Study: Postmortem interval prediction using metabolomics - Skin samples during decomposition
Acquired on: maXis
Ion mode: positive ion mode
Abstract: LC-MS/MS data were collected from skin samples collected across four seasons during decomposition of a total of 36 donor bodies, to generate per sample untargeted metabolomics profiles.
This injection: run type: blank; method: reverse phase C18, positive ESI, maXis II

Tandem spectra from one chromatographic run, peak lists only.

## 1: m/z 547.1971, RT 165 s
[233.077, 174], [270.925, 47], [337.057, 62], [337.109, 999], [337.934, 41],
[338.041, 46], [338.102, 168], [339.107, 58], [357.228, 43], [458.096, 36]

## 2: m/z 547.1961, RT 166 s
[115.958, 131], [128.101, 47], [233.077, 82], [249.896, 47], [337.022, 51],
[337.106, 999], [338.103, 336], [339.107, 68], [502.154, 44], [503.150, 46]

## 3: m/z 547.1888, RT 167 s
[115.960, 164], [233.076, 103], [264.119, 62], [287.989, 56], [337.007, 55],
[337.108, 999], [338.098, 193], [338.108, 181], [339.110, 140], [525.967, 82]

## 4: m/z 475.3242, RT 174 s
[159.008, 51], [233.013, 52], [280.098, 60], [319.224, 72], [335.065, 74],
[338.095, 76], [339.229, 68], [358.218, 77], [361.901, 54], [475.328, 999]

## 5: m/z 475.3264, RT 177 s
[181.016, 57], [181.096, 70], [195.013, 49], [265.145, 59], [291.123, 64],
[332.089, 59], [337.201, 107], [339.188, 50], [379.101, 52], [475.332, 999]

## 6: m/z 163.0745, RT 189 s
[105.031, 313], [163.078, 999]

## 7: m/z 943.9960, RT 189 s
[253.005, 57], [267.028, 67], [337.108, 111], [486.059, 41], [591.107, 44],
[627.361, 67], [631.260, 34], [663.355, 68], [687.379, 29], [943.984, 999]

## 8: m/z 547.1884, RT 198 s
[173.071, 42], [233.083, 172], [234.086, 51], [235.940, 40], [241.077, 51],
[337.066, 157], [337.106, 999], [338.067, 41], [338.107, 232], [352.985, 56]

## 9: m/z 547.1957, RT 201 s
[227.985, 36], [233.073, 172], [234.059, 39], [241.021, 34], [257.073, 29],
[321.063, 30], [337.106, 999], [338.106, 181], [339.114, 42], [343.849, 32]

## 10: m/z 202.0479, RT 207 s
[102.855, 57], [135.114, 119], [147.116, 145], [155.075, 203], [185.139, 153],
[202.050, 999]

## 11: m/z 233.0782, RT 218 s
[199.078, 42], [215.014, 53], [233.080, 999]

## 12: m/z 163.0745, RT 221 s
[105.033, 171], [106.040, 141], [131.984, 47], [163.073, 999]

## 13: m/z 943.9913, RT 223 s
[337.069, 48], [566.361, 77], [602.127, 48], [629.079, 45], [659.244, 51],
[663.304, 102], [665.926, 50], [865.268, 69], [883.497, 51], [943.988, 999]

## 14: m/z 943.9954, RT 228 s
[164.079, 96], [250.918, 104], [297.081, 90], [337.109, 88], [495.281, 106],
[549.281, 111], [551.251, 111], [589.076, 113], [664.478, 90], [943.994, 999]

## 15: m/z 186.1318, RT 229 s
[93.038, 132], [99.060, 150], [127.083, 135], [163.073, 145], [163.116, 739],
[164.115, 135], [167.112, 153], [170.060, 180], [181.128, 508], [186.131, 999]

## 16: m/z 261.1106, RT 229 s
[197.006, 999], [259.257, 897]

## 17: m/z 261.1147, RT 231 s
[109.065, 965], [227.967, 706], [239.042, 844], [239.201, 706], [241.186, 809],
[247.040, 792], [247.065, 999], [259.026, 896], [259.136, 896]

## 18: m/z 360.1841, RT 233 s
[105.033, 276], [163.037, 104], [163.074, 999], [164.076, 108], [231.078, 81],
[285.064, 89], [335.222, 85], [340.221, 100], [343.095, 75], [357.236, 81]

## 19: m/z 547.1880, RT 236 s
[160.998, 43], [233.075, 213], [337.017, 47], [337.101, 999], [338.112, 222],
[339.116, 41], [347.974, 48], [407.062, 53], [411.168, 41], [511.169, 39]

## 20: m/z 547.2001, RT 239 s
[205.041, 32], [233.031, 31], [233.080, 132], [334.971, 37], [337.041, 45],
[337.106, 999], [337.964, 31], [338.104, 136], [409.071, 31], [489.304, 44]

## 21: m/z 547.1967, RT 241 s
[160.977, 32], [202.968, 30], [233.081, 113], [337.106, 999], [338.108, 178],
[339.116, 84], [485.480, 31], [489.062, 50], [502.947, 36], [512.105, 31]

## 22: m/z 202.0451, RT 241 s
[100.927, 999]

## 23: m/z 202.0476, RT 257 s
[95.085, 220], [171.027, 165], [178.981, 139], [202.051, 999]

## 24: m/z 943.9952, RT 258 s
[233.073, 79], [337.101, 55], [342.923, 58], [424.474, 103], [434.990, 77],
[483.152, 64], [665.347, 67], [901.988, 64], [942.237, 68], [943.999, 999]

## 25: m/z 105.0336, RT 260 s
[105.002, 49], [105.033, 999], [105.075, 152], [105.177, 26]

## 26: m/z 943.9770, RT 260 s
[337.109, 682], [396.936, 650], [424.492, 777], [551.299, 793], [574.308, 491],
[633.272, 460], [638.257, 539], [651.164, 999], [664.358, 824], [741.414, 650]

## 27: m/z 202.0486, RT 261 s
[123.116, 137], [178.983, 41], [182.962, 124], [184.135, 116], [202.051, 999]

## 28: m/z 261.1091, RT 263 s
[203.067, 999], [225.167, 236], [259.265, 799]

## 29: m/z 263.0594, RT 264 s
[85.063, 175], [109.102, 193], [160.994, 242], [223.045, 182], [229.080, 298],
[239.076, 147], [259.095, 126], [261.035, 133], [261.108, 277], [263.056, 999]

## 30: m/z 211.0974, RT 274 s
[105.039, 363], [149.058, 999], [150.056, 91], [196.985, 167], [199.052, 269],
[203.086, 178], [209.055, 80], [211.099, 556]

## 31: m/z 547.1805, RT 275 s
[84.039, 38], [233.043, 49], [233.077, 148], [233.106, 39], [313.167, 47],
[337.009, 49], [337.105, 999], [338.114, 162], [368.302, 45], [501.334, 43]

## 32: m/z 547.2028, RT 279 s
[153.019, 58], [233.021, 70], [233.053, 108], [233.082, 99], [235.096, 87],
[337.043, 87], [337.105, 999], [338.114, 344], [339.089, 61], [359.216, 58]

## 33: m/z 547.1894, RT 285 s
[115.960, 69], [233.050, 64], [233.080, 102], [235.135, 58], [246.918, 85],
[337.106, 999], [338.088, 202], [338.107, 200], [339.100, 245], [509.152, 73]

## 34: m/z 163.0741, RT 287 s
[105.033, 265], [163.077, 999]

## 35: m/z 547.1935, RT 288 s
[113.965, 59], [233.003, 55], [233.069, 122], [279.159, 58], [321.888, 58],
[325.038, 66], [337.047, 93], [337.102, 999], [338.115, 168], [407.016, 57]

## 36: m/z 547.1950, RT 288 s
[194.937, 49], [227.922, 64], [233.074, 185], [261.109, 41], [335.190, 64],
[337.101, 999], [338.105, 306], [357.190, 40], [453.074, 58], [517.169, 47]

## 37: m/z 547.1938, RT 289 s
[233.070, 182], [234.071, 52], [263.156, 44], [317.935, 51], [336.980, 45],
[337.057, 153], [337.105, 999], [338.108, 324], [339.083, 51], [365.059, 50]

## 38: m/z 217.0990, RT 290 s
[105.035, 887], [159.121, 390], [178.988, 266], [197.018, 225], [204.050, 426],
[215.024, 816], [217.098, 999]

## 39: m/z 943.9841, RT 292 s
[295.035, 90], [337.026, 97], [337.079, 133], [366.125, 88], [394.869, 79],
[423.105, 90], [635.295, 133], [655.075, 122], [750.091, 86], [943.978, 999]

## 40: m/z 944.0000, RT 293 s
[433.020, 111], [570.270, 149], [605.188, 108], [627.170, 152], [658.962, 141],
[673.480, 202], [726.330, 146], [941.027, 114], [941.407, 132], [944.011, 999]

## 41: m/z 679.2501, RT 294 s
[337.104, 681], [338.110, 132], [339.103, 23], [365.137, 999], [366.140, 245],
[367.088, 14], [367.144, 30]

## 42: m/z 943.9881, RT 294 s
[296.955, 999], [337.095, 639], [398.165, 557], [454.924, 754], [517.903, 540],
[547.126, 524], [557.967, 901], [570.206, 802], [669.281, 540], [940.055, 705]

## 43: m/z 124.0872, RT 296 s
[95.084, 123], [108.964, 150], [124.086, 999]

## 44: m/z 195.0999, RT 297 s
[109.063, 133], [195.101, 999]

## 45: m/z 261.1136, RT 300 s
[203.058, 94], [245.205, 91], [261.116, 999]

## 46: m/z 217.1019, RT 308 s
[105.031, 999], [179.003, 223], [191.976, 204], [195.050, 77], [196.995, 209],
[197.012, 213], [214.997, 141], [215.027, 495]

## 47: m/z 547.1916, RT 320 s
[233.076, 185], [245.949, 83], [248.877, 98], [337.045, 162], [337.103, 999],
[338.104, 369], [340.104, 111], [366.117, 107], [391.039, 96], [400.008, 185]

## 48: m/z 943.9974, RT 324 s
[271.105, 187], [338.072, 212], [456.937, 158], [623.058, 122], [625.844, 126],
[633.421, 119], [665.347, 205], [665.391, 172], [817.016, 169], [943.991, 999]

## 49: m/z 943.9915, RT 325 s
[365.122, 94], [417.016, 178], [470.837, 144], [603.145, 97], [630.004, 115],
[635.092, 97], [787.297, 207], [792.356, 107], [853.464, 126], [943.995, 999]

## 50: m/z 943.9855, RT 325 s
[203.108, 128], [229.123, 96], [237.112, 122], [337.116, 116], [353.162, 145],
[375.220, 122], [554.042, 96], [632.969, 90], [898.935, 90], [943.993, 999]

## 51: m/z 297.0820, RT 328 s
[95.084, 850], [109.103, 643], [181.079, 666], [183.138, 884], [233.212, 838],
[266.953, 746], [275.280, 723], [277.238, 804], [283.011, 999], [295.231, 678]

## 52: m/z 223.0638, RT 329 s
[160.053, 207], [168.036, 319], [203.065, 131], [216.975, 188], [217.066, 46],
[223.066, 999]

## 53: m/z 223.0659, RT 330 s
[85.098, 999], [187.020, 671], [207.138, 954], [208.012, 686], [208.035, 566],
[209.002, 686], [214.947, 850]

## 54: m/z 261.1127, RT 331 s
[109.021, 612], [213.978, 596], [242.162, 693], [243.226, 999]

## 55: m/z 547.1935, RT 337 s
[188.920, 72], [197.006, 96], [233.070, 144], [337.036, 78], [337.104, 999],
[338.098, 174], [339.105, 72], [353.202, 88], [365.134, 126], [509.209, 86]

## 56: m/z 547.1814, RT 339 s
[204.037, 53], [233.075, 123], [233.890, 46], [234.075, 45], [337.105, 999],
[338.115, 196], [339.127, 38], [357.221, 50], [365.132, 61], [407.976, 42]

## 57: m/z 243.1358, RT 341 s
[204.154, 127], [225.182, 102], [228.266, 92], [243.136, 999]

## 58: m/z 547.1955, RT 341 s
[188.072, 73], [233.074, 62], [236.110, 73], [337.013, 67], [337.101, 999],
[338.113, 173], [339.084, 101], [361.017, 88], [527.071, 73], [545.321, 62]

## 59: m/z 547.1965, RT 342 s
[233.078, 196], [236.953, 76], [319.147, 76], [336.989, 68], [337.021, 97],
[337.106, 999], [338.106, 150], [339.212, 111], [345.067, 65], [411.946, 71]

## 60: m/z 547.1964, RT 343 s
[149.057, 92], [213.013, 50], [233.033, 93], [233.076, 158], [337.102, 999],
[338.102, 251], [359.170, 40], [373.042, 40], [376.211, 32], [507.305, 22]

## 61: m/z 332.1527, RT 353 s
[149.061, 999], [150.055, 65], [207.096, 79]

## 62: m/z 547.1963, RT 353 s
[115.963, 70], [229.918, 70], [233.074, 166], [311.182, 57], [323.028, 112],
[337.002, 98], [337.104, 999], [338.063, 62], [338.106, 191], [526.996, 68]

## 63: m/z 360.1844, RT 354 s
[105.034, 86], [163.064, 960], [163.075, 999], [164.078, 236], [247.224, 236],
[339.211, 339], [342.229, 240]

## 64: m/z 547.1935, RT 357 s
[166.967, 168], [233.081, 349], [287.701, 175], [337.052, 139], [337.108, 999],
[337.991, 121], [338.092, 139], [338.118, 212], [365.134, 62], [503.071, 124]

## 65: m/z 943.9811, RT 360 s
[151.977, 192], [189.046, 224], [204.081, 192], [253.091, 74], [337.091, 135],
[387.050, 115], [617.213, 157], [627.136, 96], [784.475, 86], [943.994, 999]

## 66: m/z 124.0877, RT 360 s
[124.028, 185], [124.086, 999]

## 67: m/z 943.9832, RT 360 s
[157.097, 160], [319.207, 111], [322.936, 100], [337.104, 195], [349.084, 82],
[483.065, 117], [515.172, 142], [577.045, 113], [649.040, 153], [943.987, 999]

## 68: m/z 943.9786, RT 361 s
[337.108, 120], [363.143, 94], [365.116, 101], [365.160, 86], [403.955, 120],
[412.175, 79], [532.912, 75], [563.268, 81], [602.834, 79], [943.989, 999]

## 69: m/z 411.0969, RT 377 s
[173.038, 42], [255.108, 33], [263.206, 50], [369.246, 53], [409.217, 33],
[411.097, 999]

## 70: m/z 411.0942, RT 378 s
[181.060, 31], [224.048, 19], [285.012, 18], [300.059, 17], [302.045, 19],
[339.185, 19], [339.223, 17], [341.092, 20], [399.484, 22], [411.089, 999]

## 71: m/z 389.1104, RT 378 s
[207.026, 330], [221.008, 229], [223.064, 999], [224.037, 254], [224.066, 403],
[225.025, 364], [225.045, 498], [298.090, 238], [299.066, 470], [300.059, 379]

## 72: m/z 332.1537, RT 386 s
[106.039, 150], [149.057, 999], [150.067, 249], [236.873, 75]

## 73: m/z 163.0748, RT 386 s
[105.035, 366], [163.078, 999]

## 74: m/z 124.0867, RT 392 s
[84.941, 60], [124.085, 999]

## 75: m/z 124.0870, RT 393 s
[98.959, 117], [124.085, 999]

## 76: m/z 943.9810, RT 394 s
[200.913, 712], [231.065, 848], [261.060, 636], [281.108, 999], [337.096, 878],
[453.978, 605], [629.297, 590], [717.709, 787], [731.429, 575], [733.130, 712]

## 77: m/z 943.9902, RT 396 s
[247.039, 99], [318.955, 108], [360.098, 97], [365.128, 108], [573.287, 97],
[629.233, 97], [630.986, 104], [631.772, 106], [719.133, 104], [943.986, 999]

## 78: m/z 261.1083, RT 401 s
[259.144, 999]

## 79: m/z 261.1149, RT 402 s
[194.940, 212], [203.033, 216], [261.113, 999]

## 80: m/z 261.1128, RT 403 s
[114.095, 133], [192.996, 143], [261.110, 999]

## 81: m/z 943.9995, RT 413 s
[255.057, 96], [314.909, 78], [320.898, 103], [337.109, 100], [350.054, 105],
[589.324, 111], [626.000, 84], [629.067, 74], [655.302, 103], [943.993, 999]

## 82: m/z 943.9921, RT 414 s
[338.111, 78], [364.295, 71], [463.194, 113], [484.108, 96], [487.190, 82],
[527.174, 61], [562.113, 61], [565.087, 56], [600.995, 64], [944.002, 999]

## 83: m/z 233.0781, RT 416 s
[168.937, 105], [233.078, 999]

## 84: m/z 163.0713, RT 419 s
[105.010, 311], [105.037, 999], [106.034, 500], [135.034, 222]

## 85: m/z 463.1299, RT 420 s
[223.063, 999], [225.048, 765], [297.090, 682], [298.078, 428], [299.026, 341],
[299.064, 970], [300.047, 522], [300.070, 378], [337.104, 321], [371.105, 551]

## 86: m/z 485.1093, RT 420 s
[210.033, 69], [223.057, 31], [227.031, 64], [257.981, 67], [300.050, 66],
[353.271, 40], [465.249, 67], [485.109, 999]

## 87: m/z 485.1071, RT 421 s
[160.836, 44], [173.064, 81], [173.082, 76], [198.862, 44], [225.051, 76],
[286.026, 48], [300.070, 89], [359.054, 50], [365.143, 56], [485.110, 999]

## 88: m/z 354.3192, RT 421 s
[99.062, 316], [131.090, 474], [181.060, 278], [222.048, 373], [301.162, 278],
[331.304, 999], [332.313, 455], [352.227, 183], [354.317, 443]

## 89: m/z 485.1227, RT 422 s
[193.003, 124], [300.063, 98], [333.164, 102], [338.100, 128], [368.017, 122],
[441.133, 81], [485.118, 999]

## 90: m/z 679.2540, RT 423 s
[243.097, 12], [336.989, 17], [337.104, 479], [338.050, 15], [338.106, 82],
[339.117, 16], [365.136, 999], [366.137, 223], [367.109, 11], [367.145, 18]

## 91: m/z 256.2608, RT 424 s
[93.039, 999], [196.837, 515], [209.123, 833], [211.107, 484]

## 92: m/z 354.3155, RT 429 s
[95.019, 346], [131.090, 786], [230.152, 420], [251.274, 253], [295.236, 260],
[331.300, 999], [332.291, 466], [349.320, 313], [352.355, 366], [354.315, 893]

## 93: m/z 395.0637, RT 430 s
[271.160, 79], [337.059, 162], [337.109, 999], [338.110, 168], [340.211, 45],
[374.698, 40], [393.178, 72], [393.271, 98]

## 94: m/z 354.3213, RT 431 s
[131.091, 261], [172.994, 293], [189.112, 280], [215.189, 324], [234.072, 293],
[313.293, 999], [331.264, 426], [331.303, 821], [332.302, 350], [336.228, 324]

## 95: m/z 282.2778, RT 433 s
[93.071, 119], [97.066, 114], [115.091, 103], [149.115, 119], [165.123, 111],
[177.170, 125], [247.239, 204], [265.237, 204], [265.261, 235], [282.276, 999]

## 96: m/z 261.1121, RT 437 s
[217.126, 999]

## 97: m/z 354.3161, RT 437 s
[139.084, 186], [257.113, 126], [313.314, 142], [319.126, 129], [329.294, 154],
[331.227, 293], [331.298, 999], [332.311, 252], [333.306, 189], [352.182, 123]

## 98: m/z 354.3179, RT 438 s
[95.026, 191], [105.032, 188], [163.068, 261], [271.169, 164], [295.042, 225],
[313.296, 241], [331.313, 714], [332.306, 208], [343.032, 211], [354.314, 999]

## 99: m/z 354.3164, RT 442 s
[117.077, 174], [132.092, 147], [240.142, 142], [331.259, 262], [331.306, 576],
[332.303, 233], [332.325, 233], [349.315, 212], [352.133, 155], [354.322, 999]

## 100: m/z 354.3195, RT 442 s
[90.960, 403], [296.287, 279], [313.300, 329], [316.216, 292], [331.270, 583],
[331.309, 999], [332.306, 502], [349.312, 540], [352.311, 279], [354.320, 273]
